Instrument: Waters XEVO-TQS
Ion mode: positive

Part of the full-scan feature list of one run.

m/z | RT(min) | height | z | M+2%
186.873 | 20.87 | 5.3e6 | - | -
208.640 | 20.87 | 5.1e6 | - | -
206.527 | 20.92 | 5.8e6 | - | -
159.152 | 21.02 | 5.9e6 | - | -
203.710 | 21.02 | 5.7e6 | - | -
149.676 | 21.02 | 5.3e6 | - | -
227.782 | 21.08 | 5.9e6 | - | -
97.689 | 21.13 | 5.6e6 | - | -
227.718 | 21.13 | 5.3e6 | - | -
225.029 | 21.13 | 4.9e6 | - | -
154.926 | 21.23 | 5.9e6 | - | -
202.686 | 21.23 | 5.5e6 | - | -
207.680 | 21.23 | 4.8e6 | - | -
143.082 | 21.29 | 5.9e6 | - | -
122.082 | 21.29 | 5.4e6 | - | -
210.112 | 21.29 | 5.0e6 | - | -
305.500 | 21.29 | 4.9e6 | - | -
226.181 | 21.34 | 6.1e6 | - | -
143.146 | 21.34 | 5.4e6 | - | -
183.416 | 21.45 | 6.1e6 | - | -
187.001 | 21.45 | 5.3e6 | - | -
211.329 | 21.55 | 5.6e6 | - | -
154.926 | 21.55 | 5.5e6 | - | -
206.527 | 21.55 | 5.3e6 | - | -
225.093 | 21.71 | 5.1e6 | - | -
202.686 | 21.71 | 5.0e6 | - | -
304.732 | 21.76 | 6.0e6 | - | -
158.703 | 21.76 | 5.8e6 | - | -
226.053 | 21.76 | 4.6e6 | - | -
159.088 | 21.76 | 4.5e6 | - | -
217.091 | 21.81 | 5.5e6 | - | -
225.861 | 21.81 | 4.6e6 | - | -
321.568 | 21.87 | 5.9e6 | - | -
140.457 | 21.87 | 5.5e6 | - | -
323.809 | 21.87 | 5.5e6 | - | -
323.937 | 21.92 | 5.6e6 | - | -
227.718 | 21.92 | 5.2e6 | - | -
324.129 | 21.92 | 4.6e6 | - | -
224.837 | 22.08 | 6.1e6 | - | -
201.470 | 22.08 | 5.5e6 | - | -
